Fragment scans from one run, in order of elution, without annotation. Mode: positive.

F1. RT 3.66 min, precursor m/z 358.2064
84.0492 / 27.4
110.0746 / 41.8
112.0893 / 29.0
120.0848 / 23.8
129.1053 / 89.6
130.1064 / 24.6
136.0784 / 34.9
143.1187 / 41.2
147.1164 / 27.4
156.0782 / 37.1
156.1070 / 22.7
175.1221 / 31.2
200.1375 / 25.1
201.1266 / 100.0
213.1227 / 22.1
215.1255 / 37.1
244.1676 / 20.4
246.1573 / 22.6

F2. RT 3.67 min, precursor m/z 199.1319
84.0876 / 15.4
93.0510 / 7.9
95.0646 / 8.7
99.0697 / 6.7
103.0586 / 6.7
110.0753 / 100.0
116.0719 / 7.6
120.0857 / 15.7
129.1066 / 5.4
130.0695 / 10.4
130.0923 / 7.6
141.1021 / 11.1
142.0666 / 5.6
149.0745 / 4.8
156.0794 / 10.6
160.0886 / 9.6
170.0621 / 4.9
178.1321 / 8.2

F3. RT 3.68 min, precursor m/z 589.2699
86.1016 / 25.4
157.1356 / 100.0
185.1289 / 83.3
185.1663 / 32.5
187.1089 / 11.4
201.1234 / 17.1
213.1577 / 13.1
215.1388 / 26.2
217.1173 / 18.0
229.1558 / 37.2
243.1310 / 16.8
246.1419 / 12.6
284.1928 / 12.2
342.2375 / 12.4
357.1763 / 17.7
357.2139 / 15.8
587.3569 / 21.4
589.2739 / 11.7

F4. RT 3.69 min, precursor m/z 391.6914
84.0855 / 17.1
86.1015 / 37.2
110.0753 / 100.0
116.0750 / 25.6
120.0849 / 38.6
129.1052 / 26.9
130.0887 / 15.0
136.0790 / 19.0
143.1205 / 21.7
156.0786 / 36.9
175.1212 / 20.7
183.1137 / 23.0
201.1245 / 17.3
235.0837 / 23.1
258.1388 / 17.4
269.1620 / 29.4
366.1759 / 26.3
383.2064 / 17.6

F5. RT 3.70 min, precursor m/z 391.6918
84.0858 / 14.4
86.1031 / 23.6
110.0746 / 100.0
116.0751 / 13.6
120.0829 / 22.1
129.1057 / 33.1
136.0785 / 15.1
143.1195 / 20.0
147.1147 / 17.9
156.0801 / 25.3
157.0633 / 13.9
183.1476 / 14.5
235.0825 / 25.9
235.1139 / 18.0
244.1666 / 13.2
252.1091 / 14.6
269.1598 / 17.7
383.2020 / 16.1

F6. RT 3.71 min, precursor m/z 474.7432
84.0873 / 36.4
86.1001 / 64.0
110.0761 / 36.0
129.1050 / 100.0
136.0798 / 41.5
173.1334 / 43.5
175.1184 / 66.6
187.1091 / 40.1
200.1393 / 41.1
201.1233 / 68.2
213.1265 / 35.8
215.1367 / 31.8
216.0994 / 69.1
227.1741 / 32.5
229.1167 / 38.7
243.1306 / 36.1
472.2805 / 31.3
472.3134 / 33.4

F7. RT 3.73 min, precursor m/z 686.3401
156.0780 / 37.5
175.1076 / 39.3
203.1057 / 55.0
214.1207 / 37.2
229.1553 / 62.8
242.1151 / 42.4
260.1267 / 100.0
279.1341 / 83.8
345.2089 / 76.9
373.2068 / 89.9
413.2130 / 34.7
459.2088 / 37.8
471.2583 / 35.3
472.2747 / 59.4
683.3698 / 54.2
684.3350 / 57.1
684.4006 / 41.1
686.3459 / 64.0

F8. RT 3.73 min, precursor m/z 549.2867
116.0745 / 9.4
118.0907 / 8.6
120.0840 / 17.2
129.1042 / 10.3
146.0851 / 24.2
159.0807 / 8.3
171.1136 / 9.5
173.0955 / 8.2
201.1224 / 10.6
215.1410 / 12.9
229.1197 / 8.4
243.1331 / 11.4
259.1653 / 52.7
263.1397 / 100.0
264.1425 / 16.1
287.1586 / 68.4
288.1655 / 12.7
434.2260 / 25.3

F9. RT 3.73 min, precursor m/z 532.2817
86.1015 / 35.6
110.0740 / 29.9
120.0837 / 33.2
173.1298 / 24.5
201.0864 / 24.8
201.1210 / 30.9
215.1406 / 40.7
229.1515 / 36.3
244.1665 / 24.1
245.1497 / 44.9
249.1255 / 36.0
263.1385 / 100.0
271.1372 / 41.8
273.1432 / 55.9
277.1177 / 35.4
300.1560 / 25.5
303.1109 / 30.1
532.2880 / 44.3

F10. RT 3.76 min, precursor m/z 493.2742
86.1018 / 7.1
110.0755 / 14.0
120.0854 / 9.8
129.1038 / 20.3
156.0780 / 12.7
171.1139 / 7.5
173.1281 / 16.3
174.0608 / 12.5
187.1094 / 8.9
187.1469 / 9.7
201.1222 / 14.5
215.1391 / 8.5
217.0848 / 7.7
229.2096 / 8.4
240.1305 / 7.3
265.0824 / 13.9
289.0888 / 15.5
493.2789 / 100.0

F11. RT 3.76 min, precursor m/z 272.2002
84.0861 / 54.7
86.1018 / 27.8
110.0738 / 67.2
120.0843 / 19.8
129.1047 / 66.9
130.0704 / 25.1
130.1066 / 20.8
136.0790 / 21.7
141.1055 / 15.6
147.1143 / 17.3
156.0824 / 30.7
175.1205 / 100.0
181.1107 / 19.9
183.1513 / 17.8
195.0816 / 15.8
209.0975 / 16.5
253.0896 / 16.1
255.1446 / 16.1

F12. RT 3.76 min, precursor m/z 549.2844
84.0876 / 54.7
86.1020 / 39.0
110.0756 / 48.3
116.0755 / 34.2
120.0832 / 59.3
129.1052 / 59.4
136.0803 / 37.1
146.0839 / 100.0
156.0788 / 27.9
175.1205 / 32.7
183.1154 / 33.9
189.0894 / 30.2
215.1362 / 27.9
216.0964 / 24.3
226.1171 / 27.8
259.1651 / 78.2
263.1390 / 49.0
287.1587 / 29.7

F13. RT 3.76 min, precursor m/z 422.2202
84.0848 / 35.4
86.1019 / 32.8
110.0750 / 55.5
116.0746 / 21.8
120.0848 / 53.1
129.1055 / 100.0
136.0787 / 23.8
143.1230 / 21.6
147.1145 / 26.0
159.0905 / 24.1
183.1479 / 18.7
197.1301 / 20.7
201.1241 / 23.8
223.1564 / 26.4
243.1288 / 17.5
244.1272 / 17.4
244.1638 / 52.8
251.1469 / 32.6

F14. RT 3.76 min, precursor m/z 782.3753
129.1048 / 17.9
147.0785 / 15.6
187.1074 / 13.7
230.0769 / 13.5
244.1161 / 12.2
269.1596 / 30.7
285.1670 / 11.8
316.1475 / 11.3
328.1540 / 14.4
349.1537 / 11.3
355.1633 / 11.8
358.1906 / 15.0
383.2003 / 31.3
400.2143 / 13.6
553.3064 / 14.5
623.2863 / 18.0
765.3597 / 15.4
782.3775 / 100.0

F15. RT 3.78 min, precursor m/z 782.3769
110.0749 / 13.3
147.0788 / 10.7
213.1231 / 10.9
217.1166 / 9.8
228.1413 / 10.8
244.1329 / 12.2
245.1146 / 10.3
269.1591 / 26.6
270.1615 / 11.5
287.0973 / 13.2
303.1708 / 11.7
355.1966 / 10.0
383.2018 / 34.3
571.3013 / 15.4
651.2823 / 14.3
765.3703 / 15.9
780.4024 / 10.9
782.3758 / 100.0

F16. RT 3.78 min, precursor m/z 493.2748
84.0506 / 7.7
84.0874 / 10.4
110.0760 / 14.5
120.0852 / 9.1
129.1060 / 21.1
136.0797 / 13.1
143.1195 / 9.6
156.0790 / 14.5
173.1317 / 11.2
187.1078 / 7.8
201.1253 / 27.1
213.1253 / 9.7
215.1414 / 9.3
243.1367 / 7.5
251.1461 / 8.0
265.0876 / 9.5
464.2562 / 9.3
493.2783 / 100.0

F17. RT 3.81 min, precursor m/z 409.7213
84.0860 / 33.8
86.1016 / 47.0
110.0751 / 100.0
116.0751 / 20.7
120.0843 / 43.8
129.1054 / 97.5
130.0886 / 32.9
136.0788 / 50.4
143.1198 / 30.4
147.1161 / 51.7
156.0766 / 30.9
169.1363 / 20.2
170.0614 / 21.8
173.0944 / 18.7
173.1316 / 19.2
175.1194 / 18.3
197.1285 / 27.8
311.1708 / 21.9

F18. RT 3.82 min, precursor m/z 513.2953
86.1019 / 14.5
102.0592 / 10.3
110.0755 / 19.1
120.0845 / 13.9
126.0259 / 21.5
129.1052 / 26.2
136.0776 / 10.5
157.1027 / 10.6
173.1319 / 10.6
197.1342 / 9.9
335.2383 / 9.8
370.2712 / 82.4
371.2733 / 18.0
388.2852 / 37.2
389.2852 / 13.2
495.2881 / 53.9
496.2905 / 20.9
513.2963 / 100.0

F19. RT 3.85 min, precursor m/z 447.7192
86.1022 / 58.3
110.0757 / 71.7
120.0857 / 84.1
129.1055 / 94.2
147.1151 / 31.4
156.0774 / 41.0
167.0954 / 33.4
187.1113 / 32.8
187.1448 / 52.9
195.0888 / 90.0
213.0930 / 31.6
215.1400 / 37.5
227.1044 / 34.2
228.0505 / 62.2
229.1171 / 35.4
229.1574 / 32.2
244.1294 / 100.0
274.0533 / 63.0

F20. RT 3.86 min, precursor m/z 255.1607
83.0665 / 8.9
84.0484 / 6.3
84.0858 / 33.2
86.1022 / 7.2
93.0518 / 8.3
107.0539 / 6.4
110.0757 / 100.0
111.0788 / 7.9
112.0825 / 6.9
120.0841 / 16.3
129.1052 / 27.9
156.0801 / 19.7
157.1115 / 8.2
175.1188 / 15.4
176.0833 / 8.9
190.0645 / 6.8
194.1297 / 6.0
244.1642 / 5.8

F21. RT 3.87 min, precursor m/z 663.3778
86.1012 / 21.9
129.1064 / 22.7
177.0540 / 23.2
203.1101 / 18.1
215.1405 / 24.8
230.0768 / 94.0
337.2489 / 25.9
343.1606 / 30.7
379.2092 / 18.3
456.2914 / 34.5
462.2723 / 22.8
463.2742 / 18.8
480.2828 / 33.9
528.2365 / 24.5
628.3365 / 48.1
660.3728 / 28.8
661.3497 / 28.7
663.3802 / 100.0

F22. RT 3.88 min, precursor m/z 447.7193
86.1026 / 30.7
110.0756 / 69.0
120.0843 / 49.9
129.1049 / 67.1
130.0891 / 30.6
136.0788 / 31.8
143.1199 / 30.7
147.1147 / 28.5
155.0822 / 25.1
159.0945 / 26.0
180.1024 / 25.1
187.1439 / 33.2
195.0867 / 66.7
197.1283 / 29.6
214.1199 / 36.8
215.1379 / 28.5
235.1092 / 27.5
244.1283 / 100.0

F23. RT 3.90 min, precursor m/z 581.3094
86.1028 / 15.4
129.1027 / 18.9
136.0781 / 15.4
171.1147 / 17.5
201.1227 / 15.1
203.1003 / 14.2
215.1402 / 100.0
242.1114 / 23.9
243.1361 / 24.6
300.1526 / 14.1
308.1634 / 17.9
326.1698 / 13.5
337.2549 / 13.9
355.2599 / 13.9
357.2097 / 13.5
462.2617 / 22.5
480.2709 / 19.8
563.2781 / 31.2

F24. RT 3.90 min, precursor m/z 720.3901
86.1005 / 12.0
132.1016 / 9.0
226.1233 / 9.1
297.1486 / 9.1
320.1603 / 9.3
320.2439 / 8.8
396.2263 / 21.4
462.2633 / 44.3
463.2857 / 13.9
464.2750 / 11.0
480.2797 / 100.0
481.2735 / 20.7
498.2798 / 17.0
502.2249 / 11.2
516.2905 / 10.1
516.3252 / 10.3
717.3917 / 9.8
720.3940 / 20.5

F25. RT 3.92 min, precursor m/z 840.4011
126.0227 / 14.6
199.1485 / 15.7
215.1363 / 5.6
337.2491 / 20.4
338.2522 / 7.0
355.2815 / 5.8
356.2697 / 5.8
397.2137 / 7.8
462.2704 / 30.6
463.2604 / 12.6
464.2702 / 7.3
480.2749 / 100.0
481.2835 / 31.4
482.2798 / 11.1
496.2722 / 9.6
498.2829 / 25.3
499.2832 / 6.8
516.2945 / 9.5

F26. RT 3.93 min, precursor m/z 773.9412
126.0254 / 3.0
337.2502 / 3.4
338.2562 / 1.3
355.2616 / 2.7
462.2661 / 31.5
463.2684 / 8.1
464.2658 / 2.9
480.2762 / 100.0
481.2802 / 28.0
482.2740 / 7.3
483.2766 / 1.8
498.2870 / 16.9
499.2857 / 6.1
500.2806 / 1.1
516.2983 / 23.9
517.3026 / 5.8
518.2950 / 1.9

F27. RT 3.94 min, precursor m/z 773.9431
126.0254 / 2.6
337.2527 / 2.6
355.2632 / 2.2
450.2625 / 1.2
462.2659 / 29.4
463.2695 / 7.6
464.2681 / 2.5
480.2763 / 100.0
481.2799 / 31.1
482.2787 / 9.5
483.2751 / 1.8
498.2873 / 17.0
499.2913 / 5.7
500.2929 / 1.3
516.2993 / 23.9
517.3025 / 6.7
518.2985 / 2.5

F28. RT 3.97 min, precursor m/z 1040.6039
462.2631 / 9.7
480.2759 / 100.0
481.2782 / 36.3
482.2737 / 8.7
498.2863 / 26.4
499.2895 / 7.7
516.2963 / 78.5
517.3011 / 23.8
518.2980 / 16.8
528.2918 / 8.4
533.3189 / 14.0
534.2604 / 5.9
535.3251 / 6.5
538.2797 / 13.4
1031.5940 / 76.2
1032.5977 / 47.7
1033.6011 / 22.0
1034.6154 / 6.3

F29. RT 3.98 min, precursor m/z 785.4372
126.0263 / 3.5
200.1379 / 3.0
337.2495 / 4.7
462.2686 / 20.1
463.2706 / 7.6
464.2700 / 2.7
480.2755 / 100.0
481.2800 / 34.5
482.2730 / 16.8
483.2644 / 4.8
498.2896 / 15.7
499.2890 / 11.4
516.2964 / 27.7
517.3010 / 12.9
518.3038 / 3.9
533.3283 / 4.9
538.2807 / 21.6
539.2780 / 8.2

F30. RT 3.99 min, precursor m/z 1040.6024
462.2664 / 12.2
463.2682 / 7.3
480.2763 / 100.0
481.2791 / 42.0
482.2885 / 9.6
483.2692 / 7.9
498.2873 / 17.6
499.2966 / 7.4
516.2990 / 56.7
517.2991 / 18.1
528.3134 / 6.6
533.3297 / 7.0
538.2805 / 21.5
1031.5955 / 51.4
1032.6002 / 38.5
1033.5277 / 6.2
1033.6029 / 27.1
1034.6002 / 5.8

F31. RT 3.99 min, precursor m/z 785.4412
126.0206 / 3.8
228.1365 / 6.3
337.2470 / 4.1
450.2660 / 3.2
462.2650 / 22.3
463.2627 / 5.9
464.2721 / 3.0
480.2764 / 100.0
481.2806 / 23.8
482.2849 / 8.6
498.2859 / 18.4
499.2892 / 7.8
516.2977 / 20.3
517.3020 / 6.6
533.3221 / 4.0
538.2794 / 32.1
539.2871 / 8.4
540.2838 / 4.8

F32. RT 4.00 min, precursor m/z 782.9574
462.2665 / 15.1
463.2668 / 7.6
464.2579 / 3.2
480.2760 / 100.0
481.2824 / 27.7
482.2834 / 10.3
483.2740 / 3.0
498.2892 / 18.3
499.2938 / 8.1
516.2986 / 26.3
517.3034 / 4.3
518.2964 / 3.4
533.3209 / 4.8
534.3244 / 3.1
535.3234 / 4.2
538.2784 / 25.1
539.2849 / 5.3
540.2807 / 3.8

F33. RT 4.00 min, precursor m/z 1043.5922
480.2748 / 100.0
481.2759 / 39.2
482.2842 / 11.2
498.2875 / 20.4
499.2915 / 6.5
516.2964 / 51.3
517.2984 / 23.5
528.3086 / 7.7
533.3214 / 8.9
534.3515 / 6.2
538.2735 / 17.8
540.2805 / 5.9
1031.4912 / 5.9
1031.5917 / 51.3
1032.5973 / 56.1
1033.5834 / 23.3
1034.5776 / 7.0
1034.6130 / 9.1

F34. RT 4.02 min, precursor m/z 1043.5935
462.2726 / 11.3
480.2748 / 100.0
481.2821 / 32.7
498.2859 / 29.8
499.2863 / 6.1
516.2968 / 54.8
517.3015 / 9.5
518.3049 / 5.7
530.3144 / 6.6
533.3214 / 8.0
536.2752 / 8.0
538.2717 / 20.4
539.2693 / 9.9
1031.6002 / 71.3
1032.5959 / 42.6
1033.5948 / 15.4
1034.5929 / 7.3
1035.6075 / 6.1

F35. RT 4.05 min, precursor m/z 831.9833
126.0257 / 9.1
229.1488 / 9.7
313.1475 / 15.1
316.2173 / 15.1
318.1778 / 17.5
319.1843 / 6.8
391.1955 / 7.2
462.2650 / 18.7
480.2732 / 100.0
481.2730 / 43.2
482.2706 / 11.2
498.2892 / 17.7
516.3069 / 19.9
517.2933 / 8.0
631.3215 / 7.6
632.3734 / 73.3
633.3757 / 35.3
830.4480 / 7.0

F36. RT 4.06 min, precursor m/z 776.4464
126.0252 / 3.8
337.2501 / 2.7
355.2601 / 3.2
462.2657 / 21.0
463.2684 / 7.2
464.2642 / 1.6
480.2756 / 100.0
481.2788 / 30.5
482.2787 / 9.2
483.2757 / 2.0
498.2862 / 21.7
499.2921 / 6.3
500.2871 / 2.1
516.2968 / 9.6
517.3003 / 3.7

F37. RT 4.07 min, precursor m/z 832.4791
301.1504 / 15.9
313.1586 / 30.0
314.1550 / 25.2
316.1836 / 11.4
316.2203 / 12.8
318.1779 / 100.0
319.1644 / 58.1
320.1700 / 10.3
462.2657 / 25.3
470.2407 / 9.4
480.2722 / 75.2
481.2737 / 21.6
482.2911 / 10.3
498.2947 / 14.8
499.2899 / 9.3
516.2881 / 9.9
639.3295 / 11.0
829.4745 / 12.8

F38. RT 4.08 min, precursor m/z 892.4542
126.0258 / 13.9
205.0986 / 10.4
213.1633 / 10.7
355.2604 / 9.9
375.2019 / 11.6
376.2247 / 19.0
378.2380 / 12.2
385.1825 / 10.4
462.2708 / 11.0
480.2742 / 33.9
481.2803 / 19.6
498.2880 / 10.1
513.2542 / 13.8
531.2573 / 100.0
532.2571 / 28.6
694.3197 / 17.0
695.3278 / 11.9
892.4612 / 18.0

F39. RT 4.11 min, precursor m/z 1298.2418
347.1460 / 6.5
480.2726 / 22.4
481.2779 / 23.3
498.2897 / 6.7
516.2943 / 25.1
517.3063 / 9.3
601.3604 / 7.4
784.5065 / 6.9
1030.5579 / 11.0
1031.5901 / 100.0
1032.4675 / 6.6
1032.5897 / 49.5
1033.5811 / 14.3
1034.6041 / 11.4
1047.5857 / 14.6
1049.6075 / 8.5
1050.5568 / 9.7
1053.5708 / 13.7

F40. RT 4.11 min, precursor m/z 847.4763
166.0863 / 6.4
336.1939 / 7.2
462.2684 / 12.4
463.2730 / 9.1
464.2837 / 35.9
465.2902 / 17.1
466.2859 / 8.0
480.2761 / 100.0
481.2855 / 17.1
482.2787 / 26.1
483.2854 / 5.0
496.2801 / 4.6
498.2823 / 18.1
499.2819 / 12.3
500.3042 / 12.9
501.3073 / 9.6
516.2943 / 21.4
808.0048 / 13.4

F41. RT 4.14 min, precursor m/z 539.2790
132.1066 / 6.0
147.1200 / 4.4
148.0057 / 100.0
150.0006 / 7.5
169.1360 / 7.4
183.1512 / 4.7
185.1650 / 4.0
187.1428 / 4.3
213.1619 / 5.7
215.1397 / 7.7
338.2441 / 4.4
363.2083 / 4.2
413.2808 / 4.8
484.2501 / 9.7
502.2595 / 10.8
503.2554 / 4.3
520.2660 / 15.0
521.2573 / 6.7

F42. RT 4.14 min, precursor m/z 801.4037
316.1030 / 7.7
319.2377 / 8.2
462.2654 / 23.7
463.2666 / 7.1
464.2742 / 8.8
478.2615 / 10.8
480.2748 / 100.0
481.2920 / 10.5
482.2744 / 8.4
496.2593 / 10.8
498.2845 / 17.2
500.2890 / 7.4
514.2935 / 7.2
516.2911 / 23.0
543.7661 / 7.6
563.3488 / 8.1
572.3400 / 8.7
799.4193 / 7.9

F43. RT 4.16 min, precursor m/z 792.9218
126.0256 / 11.2
356.2635 / 9.6
462.2639 / 32.1
463.2652 / 18.4
478.2652 / 26.1
480.2766 / 100.0
481.2749 / 32.7
482.2834 / 11.4
483.2773 / 10.1
496.2658 / 23.4
497.2722 / 10.2
498.2836 / 29.2
514.2803 / 16.8
516.3021 / 16.3
532.2914 / 11.8
533.3022 / 14.5
538.2853 / 32.1
539.2944 / 15.1

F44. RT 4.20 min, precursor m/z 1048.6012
478.2597 / 32.7
480.2751 / 77.7
481.2778 / 18.9
496.2709 / 50.9
497.2750 / 15.4
498.2842 / 18.8
514.2783 / 62.6
515.2888 / 16.1
516.2935 / 44.4
531.3055 / 15.5
532.2912 / 100.0
533.2958 / 32.6
536.2679 / 20.2
538.2808 / 13.8
1031.5859 / 45.8
1032.5894 / 23.8
1033.5984 / 12.3
1048.5959 / 11.7

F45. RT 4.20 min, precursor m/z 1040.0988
462.2644 / 13.1
478.2546 / 9.9
480.2755 / 100.0
481.2763 / 24.8
496.2707 / 39.0
498.2906 / 30.9
514.2803 / 21.6
515.2854 / 10.1
516.2964 / 40.5
517.3012 / 18.1
518.3115 / 8.9
532.2899 / 17.0
538.2754 / 13.7
1029.5854 / 10.8
1030.5593 / 7.4
1031.5940 / 50.0
1032.5913 / 30.9
1033.5907 / 24.0

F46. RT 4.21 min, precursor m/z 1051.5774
462.2683 / 28.9
478.2651 / 16.3
480.2744 / 100.0
481.2772 / 29.5
496.2726 / 33.6
498.2815 / 39.6
514.2788 / 43.5
515.2800 / 18.5
516.2981 / 73.5
517.3040 / 16.4
532.2948 / 83.5
533.3140 / 49.2
534.2964 / 17.7
536.2678 / 20.6
538.2739 / 35.9
1031.5896 / 49.7
1032.5861 / 30.3
1033.5952 / 14.8

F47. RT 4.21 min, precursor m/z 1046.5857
478.2696 / 11.3
480.2769 / 80.7
481.2766 / 25.5
496.2716 / 35.4
497.2719 / 12.1
498.2891 / 35.7
499.2945 / 13.1
514.2849 / 69.8
515.2794 / 11.2
516.2980 / 40.2
532.2922 / 100.0
533.3139 / 30.4
536.2720 / 15.7
538.2805 / 14.7
1031.5918 / 41.9
1032.5930 / 27.1
1033.5935 / 16.4
1033.6333 / 15.2

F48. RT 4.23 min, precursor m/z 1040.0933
480.2778 / 100.0
481.2750 / 38.6
496.2744 / 52.9
497.2743 / 33.3
498.2900 / 31.1
499.2890 / 22.6
514.2811 / 34.5
516.2938 / 37.1
517.2913 / 13.3
532.3037 / 30.0
533.3120 / 14.2
538.2763 / 26.1
1011.5502 / 13.3
1029.5739 / 18.3
1030.5778 / 13.0
1031.5936 / 57.7
1032.5854 / 26.0
1033.5964 / 17.0

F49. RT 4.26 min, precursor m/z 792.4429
86.1012 / 10.8
102.0591 / 10.5
337.2503 / 10.3
462.2689 / 48.7
463.2751 / 11.2
464.2840 / 17.6
478.2593 / 60.2
480.2750 / 100.0
481.2799 / 15.1
496.2705 / 77.9
497.2803 / 26.9
498.2810 / 25.0
515.2904 / 12.0
516.2940 / 11.4
532.7756 / 10.7
534.8037 / 36.4
537.3186 / 13.7
785.4182 / 10.8

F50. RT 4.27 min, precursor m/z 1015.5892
337.2526 / 5.9
460.2527 / 5.8
462.2657 / 59.6
463.2677 / 19.9
464.2797 / 60.3
465.2837 / 16.7
478.2577 / 19.8
479.2649 / 6.6
480.2746 / 100.0
481.2788 / 28.3
482.2803 / 16.6
496.2704 / 81.2
497.2741 / 29.6
498.2835 / 51.0
499.2862 / 15.0
500.2952 / 6.7
514.2825 / 12.1
516.2969 / 24.3

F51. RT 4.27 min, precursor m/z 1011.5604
460.2500 / 12.1
462.2669 / 52.9
463.2697 / 11.7
464.2814 / 43.5
465.2869 / 7.6
478.2600 / 29.5
479.2622 / 7.4
480.2746 / 69.4
481.2830 / 14.0
482.2896 / 9.7
496.2708 / 100.0
497.2748 / 30.3
498.2853 / 49.5
499.2870 / 8.1
500.2956 / 3.9
514.2823 / 9.7
515.2855 / 3.9
516.2971 / 15.6

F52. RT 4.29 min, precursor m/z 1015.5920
337.2505 / 6.8
460.2504 / 5.9
462.2657 / 100.0
463.2694 / 31.0
464.2771 / 24.3
465.2819 / 6.8
478.2596 / 11.8
480.2756 / 76.4
481.2780 / 22.3
482.2807 / 10.3
496.2714 / 17.2
497.2729 / 5.1
498.2862 / 57.9
499.2892 / 19.6
500.2869 / 4.2
514.2827 / 6.6
516.2976 / 26.4
517.3008 / 6.9

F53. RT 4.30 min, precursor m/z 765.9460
337.2524 / 11.4
338.2535 / 3.6
460.2528 / 3.5
462.2647 / 100.0
463.2682 / 31.2
464.2766 / 24.1
465.2820 / 6.1
478.2609 / 5.9
480.2756 / 73.6
481.2818 / 22.1
482.2866 / 9.0
496.2762 / 5.5
498.2854 / 68.2
499.2907 / 17.6
500.2910 / 8.3
516.2950 / 40.3
517.3049 / 11.6
518.2874 / 3.0

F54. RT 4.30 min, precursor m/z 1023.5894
462.2662 / 37.2
463.2731 / 7.0
465.2780 / 6.6
480.2726 / 48.3
481.2808 / 12.7
482.2791 / 8.0
496.2680 / 25.6
498.2854 / 78.7
499.2865 / 29.5
500.2937 / 11.5
514.2803 / 13.1
516.2952 / 100.0
517.3008 / 27.3
518.2968 / 22.0
1015.5936 / 47.6
1016.6011 / 29.7
1017.6039 / 12.4
1018.5929 / 6.6

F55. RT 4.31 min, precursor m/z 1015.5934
337.2492 / 10.6
338.2547 / 2.4
462.2642 / 100.0
463.2667 / 32.1
464.2729 / 11.9
478.2587 / 3.3
480.2747 / 73.9
481.2756 / 21.2
482.2808 / 8.1
483.2780 / 2.5
496.2710 / 3.7
498.2865 / 59.7
499.2896 / 20.0
500.2875 / 5.2
516.2956 / 29.4
517.2956 / 8.8
518.2938 / 2.5
1015.5975 / 3.0

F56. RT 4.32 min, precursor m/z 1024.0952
462.2659 / 45.7
463.2627 / 17.4
464.2737 / 7.5
480.2724 / 42.0
481.2796 / 13.1
482.2634 / 7.0
496.2673 / 9.1
498.2852 / 100.0
499.2920 / 27.5
500.2876 / 10.9
514.2756 / 7.6
516.2966 / 95.6
517.3002 / 28.7
518.3017 / 10.9
1011.5512 / 6.1
1015.5961 / 43.7
1016.6050 / 35.3
1017.5961 / 13.5

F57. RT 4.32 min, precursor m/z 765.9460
337.2474 / 8.2
338.2469 / 2.6
420.2202 / 2.4
462.2658 / 100.0
463.2672 / 32.4
464.2697 / 18.8
465.2785 / 2.9
478.2584 / 2.8
480.2744 / 61.5
481.2787 / 21.4
482.2851 / 6.1
498.2292 / 2.9
498.2843 / 59.0
499.2908 / 19.5
500.2859 / 9.4
516.2975 / 34.8
517.3012 / 15.6
518.2972 / 5.5

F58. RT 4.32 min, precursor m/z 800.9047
208.0574 / 4.3
227.1519 / 3.7
337.2479 / 9.1
338.2645 / 3.6
462.2663 / 100.0
463.2685 / 44.5
464.2473 / 4.3
465.2769 / 4.0
480.2766 / 63.1
481.2794 / 16.4
498.0883 / 4.0
498.2898 / 30.3
499.2945 / 13.2
500.2899 / 10.5
516.1892 / 5.5
516.2961 / 13.3
552.2035 / 3.7
573.3032 / 3.6

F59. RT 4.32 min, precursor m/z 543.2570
126.0258 / 13.1
181.0965 / 6.9
227.1824 / 6.7
319.2433 / 5.6
337.2509 / 46.6
462.2659 / 100.0
463.2665 / 28.2
464.2690 / 7.9
465.2713 / 7.1
481.2849 / 7.6
508.2814 / 6.7
516.1738 / 24.8
517.1880 / 8.0
532.2045 / 8.2
534.1924 / 33.8
535.1898 / 6.7
536.2011 / 9.0
541.2905 / 6.3

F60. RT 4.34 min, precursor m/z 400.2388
86.1016 / 11.3
115.0894 / 14.3
120.0835 / 100.0
121.0881 / 11.6
129.1047 / 7.8
143.1205 / 62.3
157.0971 / 28.1
167.0846 / 10.4
171.1150 / 15.0
173.1291 / 19.4
175.1187 / 7.3
185.0938 / 32.0
201.1219 / 7.2
217.1336 / 8.6
255.1478 / 11.9
272.1693 / 20.7
280.1681 / 7.1
296.1720 / 13.5

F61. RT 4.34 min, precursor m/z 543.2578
114.0843 / 8.9
209.1364 / 9.0
215.1417 / 10.8
229.1306 / 7.5
319.2472 / 22.4
320.2444 / 12.4
337.2184 / 8.3
337.2515 / 41.8
338.2542 / 11.8
462.2648 / 100.0
463.2597 / 19.8
480.2818 / 8.6
516.1738 / 11.0
517.1871 / 10.4
518.1700 / 8.1
534.1931 / 33.5
535.1949 / 11.6
536.1970 / 12.4

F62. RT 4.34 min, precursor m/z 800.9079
163.0508 / 4.8
337.2495 / 16.1
462.2661 / 100.0
463.2685 / 25.5
464.2644 / 11.2
480.2718 / 32.7
481.2740 / 22.1
482.2881 / 5.6
483.2896 / 5.1
498.2909 / 31.3
499.2878 / 8.3
500.2884 / 5.3
516.1842 / 4.3
516.2966 / 19.1
517.3077 / 7.3
519.1968 / 5.0
534.1952 / 5.0
570.3077 / 4.9

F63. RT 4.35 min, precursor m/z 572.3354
120.0817 / 11.6
171.1065 / 8.1
201.1174 / 10.2
211.1495 / 7.6
215.1352 / 9.6
227.1420 / 14.0
269.1570 / 7.8
319.2442 / 7.7
337.2509 / 35.0
338.2505 / 9.5
352.1596 / 7.4
462.2663 / 100.0
463.2665 / 19.6
480.2884 / 7.1
516.1859 / 8.4
534.1974 / 13.3
553.2112 / 7.3
570.2246 / 31.2

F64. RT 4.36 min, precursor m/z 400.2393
86.1027 / 22.4
112.0925 / 16.4
116.0768 / 13.0
120.0841 / 100.0
140.0852 / 11.8
143.1196 / 73.5
157.1000 / 35.4
158.0958 / 18.7
167.0796 / 30.3
171.1117 / 18.4
173.1286 / 16.2
175.1195 / 31.1
185.0919 / 32.8
201.1223 / 27.8
214.1292 / 18.3
219.1497 / 18.5
255.1425 / 28.5
272.1740 / 25.8

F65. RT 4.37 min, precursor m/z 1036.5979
462.2651 / 29.0
463.2701 / 17.6
464.2661 / 5.5
480.2759 / 38.0
481.2793 / 22.0
482.2767 / 10.9
498.2868 / 58.6
499.2899 / 47.2
500.2883 / 16.6
501.2879 / 5.6
516.2969 / 55.5
517.3007 / 45.1
518.3013 / 19.8
1015.5889 / 4.9
1031.5909 / 40.4
1032.5944 / 100.0
1033.5950 / 80.1
1034.5953 / 32.3

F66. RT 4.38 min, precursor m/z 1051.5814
462.2639 / 57.0
463.2701 / 17.1
464.2640 / 12.5
480.2721 / 66.0
481.2775 / 19.9
498.2864 / 100.0
499.2899 / 34.4
516.2960 / 95.4
517.2974 / 48.8
533.3220 / 93.4
534.3223 / 16.3
535.3217 / 16.4
538.2761 / 22.0
560.3381 / 12.2
1031.5916 / 95.0
1032.5953 / 93.6
1033.6035 / 46.7
1034.5768 / 15.5

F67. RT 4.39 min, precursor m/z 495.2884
126.0259 / 13.9
159.1184 / 3.1
199.1475 / 6.0
208.0625 / 10.1
209.1320 / 4.7
213.1648 / 8.2
225.1645 / 3.2
227.1444 / 13.8
227.1820 / 3.8
229.1590 / 5.4
241.1942 / 3.8
319.2403 / 15.1
337.2513 / 55.6
338.2542 / 3.8
354.1726 / 3.4
462.2666 / 100.0
463.2681 / 8.3
480.2772 / 8.4

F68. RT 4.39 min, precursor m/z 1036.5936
462.2671 / 28.8
463.2692 / 14.2
464.2684 / 6.0
480.2761 / 35.4
481.2805 / 23.4
482.2787 / 10.2
498.2870 / 52.0
499.2907 / 40.4
500.2901 / 14.8
516.2972 / 52.3
517.3007 / 39.5
518.2999 / 18.8
1014.5812 / 4.2
1015.5855 / 4.2
1031.5925 / 40.8
1032.5945 / 100.0
1033.5944 / 83.3
1034.5959 / 36.5

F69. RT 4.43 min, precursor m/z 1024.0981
337.2583 / 4.2
462.2651 / 40.4
463.2673 / 9.2
464.2618 / 7.8
480.2764 / 46.6
481.2796 / 14.8
482.2756 / 4.3
498.2852 / 70.7
499.2853 / 23.9
500.2961 / 11.1
516.2957 / 100.0
517.3002 / 13.2
518.2918 / 10.6
1013.5668 / 3.5
1015.5945 / 32.6
1016.5977 / 18.7
1017.5875 / 6.3
1018.5912 / 4.4

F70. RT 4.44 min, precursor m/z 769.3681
126.0261 / 2.8
209.1288 / 3.4
227.1650 / 2.5
319.2314 / 3.4
337.2497 / 24.2
338.2582 / 6.2
462.2629 / 100.0
463.2671 / 16.7
464.2692 / 8.8
465.2750 / 2.9
480.2717 / 38.5
481.2838 / 6.9
482.2795 / 3.1
498.2847 / 15.4
499.2823 / 3.6
516.2921 / 5.8
593.3252 / 4.4
594.3385 / 2.9

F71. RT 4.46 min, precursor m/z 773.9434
319.2397 / 1.1
337.2502 / 9.6
338.2523 / 2.2
462.2657 / 100.0
463.2688 / 29.3
464.2665 / 8.6
465.2720 / 1.4
480.2759 / 74.5
481.2786 / 23.1
482.2780 / 5.9
483.2816 / 1.4
498.2871 / 69.3
499.2901 / 21.3
500.2864 / 7.2
501.2849 / 1.3
516.2984 / 37.9
517.3007 / 11.3
518.2993 / 3.4

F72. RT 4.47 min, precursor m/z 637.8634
175.1196 / 10.1
199.1809 / 76.4
200.1835 / 10.9
213.1568 / 10.1
227.1748 / 100.0
228.1781 / 20.4
235.1437 / 12.4
312.2309 / 20.4
317.1805 / 11.7
326.2417 / 54.8
338.2589 / 8.7
397.3105 / 8.7
425.3070 / 20.9
462.1119 / 8.0
462.2672 / 21.4
463.2746 / 18.9
480.2756 / 15.9
588.3689 / 13.4

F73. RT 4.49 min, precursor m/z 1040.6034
462.2708 / 20.8
480.2779 / 26.1
481.2782 / 5.3
498.2889 / 36.8
499.2950 / 11.1
500.2837 / 8.5
516.2958 / 42.4
517.2938 / 7.8
518.2990 / 4.3
533.3243 / 32.5
534.3223 / 7.8
538.2802 / 13.2
539.2847 / 4.3
1031.4542 / 4.2
1031.5963 / 100.0
1032.5908 / 50.6
1033.5941 / 29.9
1034.5903 / 10.9

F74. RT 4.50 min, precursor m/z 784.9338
337.2474 / 8.7
462.2653 / 100.0
463.2653 / 22.4
464.2602 / 14.0
480.2745 / 68.8
481.2938 / 9.6
482.2990 / 6.7
498.2874 / 67.5
499.2896 / 11.5
500.2910 / 6.1
516.2995 / 47.0
517.2971 / 9.2
518.2928 / 4.9
520.2655 / 10.1
533.3135 / 7.1
538.2778 / 97.7
539.2780 / 21.7
540.2799 / 9.7

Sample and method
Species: Mus musculus
Instrument: maXis 4G
Material: ileum
Extract: methanol-water (7:3)
Treatment: taurocholic acid gavage
Project: Bile acids gavage experiment
